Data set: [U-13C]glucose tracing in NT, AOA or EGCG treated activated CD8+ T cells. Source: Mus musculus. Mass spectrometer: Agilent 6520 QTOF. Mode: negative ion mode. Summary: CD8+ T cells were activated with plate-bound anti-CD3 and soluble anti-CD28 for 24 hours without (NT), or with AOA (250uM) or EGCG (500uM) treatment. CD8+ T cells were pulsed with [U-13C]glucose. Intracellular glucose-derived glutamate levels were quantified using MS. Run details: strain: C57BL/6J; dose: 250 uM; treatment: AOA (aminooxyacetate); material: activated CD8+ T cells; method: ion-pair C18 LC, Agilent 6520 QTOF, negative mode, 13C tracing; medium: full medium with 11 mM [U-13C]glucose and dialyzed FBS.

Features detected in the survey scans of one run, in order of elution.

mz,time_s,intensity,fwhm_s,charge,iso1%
263.006,227,1.8e3,3,-,-
321.014,227,1.6e3,2,-,-
527.023,227,1.5e3,23,-,-
537.019,227,1.4e3,5,-,-
535.018,227,1.2e3,10,1,41
273.015,227,2.3e3,7,-,-
191.015,227,1.8e3,13,-,-
545.023,227,1.6e3,9,1,32
219.000,227,1.5e3,8,-,-
577.023,227,1.3e3,18,-,-
559.022,227,1.3e3,12,-,-
139.004,227,1.2e3,8,-,-
296.991,227,3.9e3,20,-,-
235.003,227,3.7e3,19,-,-
285.002,227,3.5e3,17,-,-
59.014,227,2.9e3,8,-,-
220.998,227,1.8e3,2,-,-
225.001,227,1.8e3,9,-,-
303.007,227,1.6e3,10,-,-
237.004,227,1.6e3,2,-,-
499.014,227,1.5e3,11,-,-
389.016,227,1.4e3,4,-,-
277.000,227,2.4e3,12,-,-
305.011,227,1.9e3,8,-,-
315.011,227,1.7e3,15,-,-
411.016,227,1.6e3,3,-,-
587.023,227,1.3e3,18,-,-
541.025,227,1.2e3,10,-,-
539.022,227,1.2e3,17,-,-
209.006,228,2.7e3,11,-,-
244.998,228,2.5e3,3,-,-
313.010,228,1.5e3,4,-,-
101.021,228,1.5e3,6,-,-
415.012,228,1.5e3,2,-,-
453.015,228,1.5e3,9,-,-
397.009,228,1.4e3,1,-,-
271.007,228,1.4e3,10,-,-
543.018,228,1.3e3,10,-,-
507.013,228,1.2e3,2,-,-
165.018,228,4.4e3,8,-,-
251.005,228,2.0e3,23,-,-
359.008,228,2.0e3,10,-,-
321.009,228,1.6e3,4,-,-
239.005,228,1.3e3,5,-,-
553.023,228,1.2e3,9,-,-
162.066,228,2.0e3,6,-,-
307.003,228,2.0e3,8,-,-
223.012,228,1.7e3,2,-,-
415.016,228,1.6e3,18,-,-
531.012,228,1.6e3,12,-,-
441.019,228,1.5e3,2,-,-
493.013,228,1.3e3,2,-,-
505.022,228,1.3e3,4,-,-
491.019,228,1.3e3,3,-,-
579.020,228,1.2e3,4,-,-
191.069,228,2.2e3,8,-,-
513.020,228,1.8e3,16,-,-
403.010,228,1.6e3,11,-,-
171.000,228,1.3e3,3,-,-
563.014,228,1.2e3,3,-,-
160.060,229,2.9e3,6,-,-
241.008,229,2.8e3,10,-,-
369.013,229,1.9e3,10,-,-
557.025,229,1.1e3,5,-,-
269.004,229,2.3e3,4,-,-
363.012,229,1.9e3,2,-,-
547.024,229,1.4e3,16,-,-
565.023,229,1.3e3,6,-,-
511.022,229,1.3e3,3,-,-
333.010,229,1.8e3,8,-,-
427.019,229,1.6e3,2,-,-
397.013,229,1.5e3,9,1,41
387.018,229,1.5e3,2,-,-
429.017,229,1.4e3,5,-,-
221.002,229,1.4e3,2,-,-
509.025,229,1.2e3,1,-,-
471.018,229,1.2e3,2,-,-
203.041,229,1.9e3,1,-,-
433.015,229,1.4e3,10,-,-
497.021,229,1.4e3,11,-,-
533.017,229,1.2e3,6,1,39
539.014,229,1.2e3,6,-,-
170.996,229,1.2e3,5,-,-
293.005,229,1.1e3,4,-,-
343.005,229,1.5e3,8,-,-
551.021,229,1.3e3,12,-,-
202.999,230,2.7e3,5,-,-
273.015,230,1.9e3,2,-,-
283.008,230,1.7e3,17,-,-
353.014,230,1.6e3,1,-,-
237.001,230,1.5e3,1,-,-
537.027,230,1.2e3,1,-,-
207.009,230,1.2e3,3,-,-
273.011,230,2.1e3,9,-,-
162.996,230,1.4e3,5,-,-
241.007,230,2.2e3,2,-,-
421.014,230,1.7e3,4,-,-
529.022,230,1.6e3,15,1,29
391.004,230,1.7e3,2,-,-
427.012,230,1.7e3,2,-,-
581.011,230,1.3e3,10,-,-
213.067,230,1.2e3,5,-,-
321.012,231,1.5e3,1,-,-
411.015,231,1.4e3,6,-,-
140.987,231,1.4e3,6,-,-
220.999,231,1.5e3,6,-,-
549.018,231,1.2e3,10,-,-
561.027,231,1.2e3,4,-,-
351.007,231,2.0e3,4,-,-
269.000,231,1.9e3,2,-,-
295.005,231,1.7e3,2,-,-
423.014,231,1.5e3,8,-,-
471.013,231,1.3e3,4,-,-
517.016,231,1.2e3,5,-,-
555.024,231,1.2e3,4,-,-
173.008,231,1.2e3,1,-,-
335.003,231,2.1e3,9,-,-
217.017,231,1.5e3,3,-,-
509.020,231,1.3e3,9,-,-
149.035,232,2.6e3,10,-,-
337.009,232,1.6e3,3,-,-
279.007,232,1.4e3,2,-,-
545.021,232,1.3e3,9,1,42
343.010,232,1.3e3,2,-,-
493.014,232,1.2e3,2,-,-
373.009,232,1.8e3,6,-,-
289.015,232,1.7e3,4,-,-
319.008,232,1.6e3,4,-,-
345.008,232,1.5e3,3,-,-
427.019,232,1.5e3,4,-,-
459.019,232,1.4e3,9,-,-
295.008,232,1.2e3,3,-,-
515.022,232,1.2e3,5,-,-
511.016,232,1.1e3,2,1,36
359.008,232,1.6e3,5,-,-
455.018,232,1.4e3,3,-,-
313.008,232,1.3e3,8,-,-
351.011,232,1.7e3,4,-,-
223.012,232,1.5e3,3,-,-
297.002,232,1.5e3,7,-,-
205.046,232,1.4e3,7,-,-
483.016,232,1.3e3,10,-,-
521.019,232,1.2e3,9,-,-
417.013,233,1.6e3,1,-,-
391.006,233,1.6e3,3,-,-
327.010,233,1.5e3,2,-,-
487.017,233,1.2e3,4,-,-
253.000,233,2.2e3,12,-,-
413.013,233,1.7e3,5,-,-
287.008,233,1.6e3,3,-,-
445.020,233,1.5e3,8,-,-
393.012,233,1.5e3,2,-,-
443.014,233,1.2e3,8,-,-
479.016,233,1.2e3,2,-,-
448.138,233,3.3e3,17,-,-
218.997,233,1.4e3,4,-,-
257.006,233,1.2e3,7,-,-
265.005,233,1.1e3,5,-,-
105.019,233,3.3e3,10,-,-
148.049,233,2.8e3,7,-,-
116.006,233,1.3e3,19,-,-
533.022,233,1.2e3,2,1,45
235.053,234,3.3e3,6,-,-
231.011,234,1.2e3,3,-,-
315.006,234,1.2e3,4,-,-
531.014,234,1.2e3,8,1,42
269.000,234,2.0e3,4,-,-
273.015,234,1.8e3,2,-,-
285.127,234,1.6e3,3,-,-
289.020,234,1.5e3,8,-,-
236.998,234,1.4e3,7,-,-
295.004,234,1.2e3,3,-,-
491.017,234,1.2e3,5,-,-
202.998,234,2.1e3,2,-,-
291.009,234,2.1e3,5,-,-
146.966,234,1.7e3,10,-,-
236.057,234,1.7e3,9,-,-
417.011,234,1.5e3,1,1,44
683.018,234,1.4e3,7,-,-
495.020,234,1.2e3,4,1,41
279.013,234,1.2e3,3,-,-
425.009,234,1.1e3,3,-,-
232.051,235,2.3e3,9,-,-
69.068,235,1.6e3,5,-,-
275.014,235,1.5e3,3,-,-
327.004,235,1.4e3,4,-,-
205.041,235,1.1e3,2,-,-
303.001,235,1.5e3,3,-,-
325.002,235,1.4e3,8,-,-
383.008,235,1.2e3,10,-,-
185.005,235,1.2e3,2,-,-
177.000,235,1.7e3,4,-,-
245.986,235,1.7e3,20,-,-
281.008,235,1.3e3,2,-,-
139.006,235,1.7e3,11,-,-
379.006,235,1.1e3,2,-,-
401.011,235,1.1e3,10,-,-
146.045,236,3.5e3,13,-,-
234.052,236,2.2e3,9,-,-
437.011,236,1.2e3,4,-,-
351.004,236,1.6e3,4,-,-
307.002,236,1.3e3,2,-,-
285.000,237,1.6e3,2,-,-
277.018,238,1.4e3,2,-,-
252.998,238,1.2e3,5,-,-
381.013,239,1.3e3,2,-,-
217.993,239,1.4e3,6,-,-
303.001,239,1.2e3,2,-,-
309.001,240,1.2e3,3,-,-
207.008,241,1.3e3,3,-,-
301.122,241,1.8e3,3,-,-
277.027,242,2.1e3,6,-,-
278.034,242,1.2e3,5,-,-
241.899,242,1.8e3,10,-,-
174.041,242,3.1e3,8,-,-
353.036,242,1.2e3,3,-,-
275.022,242,3.2e3,8,-,-
276.030,242,1.3e3,8,-,-
176.998,243,1.2e3,5,-,-
220.991,243,2.2e3,7,-,-
110.975,245,1.2e3,4,-,-
982.995,246,1.8e3,4,1,24
145.001,246,1.3e3,3,-,-
171.012,246,2.7e3,1,-,-
355.038,248,2.1e3,2,-,-
119.031,248,1.5e3,1,-,-
179.038,248,1.1e3,2,-,-
129.019,248,4.1e3,2,-,-
178.025,248,3.2e3,2,-,-
131.026,248,2.7e3,2,-,-
132.029,248,2.6e3,2,-,-
117.011,248,2.2e3,19,-,-
182.992,248,1.3e3,2,-,-
111.007,248,1.2e3,2,-,-
137.027,248,4.3e3,20,-,-
112.013,248,1.4e3,2,-,-
194.990,248,1.4e3,2,-,-
144.993,249,2.9e3,27,-,-
306.999,249,1.2e3,3,-,-
308.999,249,1.3e3,7,-,-
127.003,249,1.2e3,5,-,-
437.013,249,1.2e3,5,-,-
335.000,249,1.1e3,10,-,-
296.991,249,1.5e3,3,-,-
130.993,249,1.3e3,19,-,-
323.009,249,1.3e3,12,-,-
277.017,249,1.6e3,2,-,-
373.008,249,1.4e3,14,-,-
457.236,250,2.6e3,4,1,29
341.003,250,1.3e3,18,-,-
244.994,250,1.4e3,10,-,-
291.007,250,1.3e3,9,-,-
405.011,250,1.1e3,5,-,-
241.008,250,1.3e3,15,-,-
162.998,250,1.2e3,3,-,-
177.007,250,1.2e3,1,-,-
435.251,251,2.2e3,4,1,31
182.989,251,1.6e3,35,-,-
209.004,251,1.3e3,8,-,-
330.991,251,1.2e3,1,-,-
343.003,251,1.2e3,1,-,-
175.027,251,4.3e3,3,-,-
259.002,251,1.4e3,4,-,-
353.046,252,1.8e3,2,-,-
154.966,252,1.5e3,2,-,-
128.016,252,4.0e3,4,1,18
136.991,252,1.6e3,1,-,-
966.004,253,1.3e3,6,-,-
194.992,253,1.4e3,5,-,-
117.017,254,3.8e3,7,-,-
309.001,254,1.2e3,5,-,-
482.295,254,2.4e3,2,1,36
122.976,255,1.2e3,4,-,-
175.024,255,1.6e3,5,-,-
221.075,255,1.2e3,2,-,-
161.010,255,1.3e3,4,-,-
176.998,256,1.3e3,5,-,-
291.009,256,1.2e3,1,-,-
296.987,256,2.2e3,16,-,-
209.003,256,1.3e3,7,-,-
379.141,257,1.1e3,2,-,-
259.003,257,1.3e3,12,-,-
287.144,257,1.9e3,5,2,36
128.031,257,1.8e3,4,-,-
69.999,257,1.2e3,43,-,-
272.120,258,1.3e3,6,-,-
189.032,258,1.7e3,2,-,-
191.054,258,3.6e3,10,-,-
528.274,258,2.0e3,4,1,38
177.000,259,1.3e3,3,-,-
280.134,260,1.4e3,7,2,31
373.004,260,1.2e3,15,-,-
189.033,260,1.8e3,5,-,-
119.035,261,2.2e3,19,-,-
163.059,261,1.7e3,9,-,-
194.992,261,1.4e3,16,-,-
181.071,262,1.4e3,7,-,-
197.808,263,1.5e3,7,-,-
259.110,263,1.7e3,6,-,-
128.016,263,2.0e3,2,-,-
140.986,264,1.5e3,2,-,-
285.706,265,2.0e3,5,-,-
287.704,265,1.6e3,5,-,-
465.143,266,2.1e3,6,-,-
80.916,266,1.5e3,5,-,-
78.918,266,1.8e3,4,-,-
222.763,266,1.6e3,5,-,-
224.761,267,1.4e3,5,-,-
331.654,267,2.8e3,4,-,-
294.687,267,2.3e3,4,-,-
371.608,267,1.1e3,3,-,-
373.606,267,3.2e3,4,-,-
377.602,267,3.0e3,4,-,-
296.685,267,2.5e3,4,-,-
1001.920,267,2.4e3,4,-,-
999.924,267,2.1e3,4,-,-
333.652,267,1.3e3,4,-,-
329.656,268,2.6e3,4,-,-
226.990,268,3.3e3,5,-,-
528.275,268,2.6e3,2,1,36
531.283,268,1.4e3,2,1,40
129.017,269,1.6e3,5,-,-
122.976,269,1.4e3,14,-,-
524.333,269,1.3e3,3,-,-
305.013,269,2.7e3,3,-,-
228.996,269,1.7e3,2,-,-
173.003,270,1.7e3,2,-,-
172.993,271,3.1e3,1,-,-
464.313,272,1.7e3,5,-,-
612.330,273,2.5e3,4,1,34
614.346,273,2.2e3,4,1,38
590.345,273,1.9e3,4,1,45
588.330,274,4.2e3,4,1,40
114.993,274,1.6e3,10,-,-
558.331,274,1.9e3,4,1,41
508.339,274,1.4e3,3,1,53
571.371,274,1.2e3,4,1,40
173.053,275,1.3e3,5,-,-
556.318,275,1.6e3,5,-,-
436.282,276,2.9e3,4,1,28
554.348,276,2.5e3,3,-,-
439.292,276,1.7e3,3,1,21
175.061,276,1.6e3,4,-,-
189.078,276,2.2e3,5,-,-
173.056,276,1.5e3,3,-,-
206.102,276,1.2e3,4,-,-
187.071,276,2.0e3,7,-,-
564.329,277,2.1e3,3,1,35
531.308,277,1.2e3,4,-,-
552.355,277,1.4e3,4,-,-
532.300,277,1.4e3,4,-,-
530.301,277,3.5e3,4,-,-
163.059,278,2.1e3,9,-,-
538.315,278,3.2e3,3,1,33
305.020,278,1.4e3,4,-,-
194.995,278,2.0e3,6,-,-
612.330,279,2.8e3,2,1,35
614.344,279,2.4e3,2,-,-
526.328,279,2.0e3,2,-,-
571.369,280,1.3e3,2,1,34
483.317,280,1.5e3,3,-,-
590.345,280,2.4e3,2,1,47
558.327,280,1.6e3,3,1,48
163.022,280,1.4e3,6,-,-
478.293,281,2.7e3,3,1,40
500.278,281,1.9e3,5,-,-
556.320,281,1.5e3,3,-,-
556.324,281,1.4e3,3,-,-
554.348,281,2.8e3,2,1,33
128.011,281,1.6e3,2,-,-
436.282,282,2.7e3,2,1,21
512.301,282,1.9e3,2,-,-
439.293,282,1.2e3,2,-,-
273.053,282,1.8e3,2,-,-
564.329,282,2.1e3,2,1,32
530.301,283,3.4e3,3,1,40
452.277,283,3.4e3,3,-,-
455.286,284,2.5e3,4,1,25
538.314,284,3.7e3,2,1,33
114.992,284,1.7e3,19,-,-
526.336,285,2.1e3,1,-,-
150.047,285,1.3e3,7,-,-
163.018,285,1.2e3,3,-,-
500.278,285,1.5e3,2,-,-
483.316,285,1.4e3,2,-,-
128.011,285,1.2e3,1,-,-
478.293,286,2.7e3,2,-,-
512.300,287,1.8e3,2,-,-
231.062,287,1.6e3,5,-,-
273.053,287,1.7e3,2,-,-
273.049,287,1.6e3,5,-,-
182.988,287,1.3e3,4,-,-
150.046,288,1.2e3,3,-,-
452.277,288,3.6e3,2,1,27
455.289,288,2.5e3,2,1,28
243.060,290,1.6e3,6,-,-
294.085,290,1.1e3,5,-,-
249.079,290,1.1e3,5,-,-
248.079,290,2.4e3,5,-,-
284.055,290,1.7e3,5,-,-
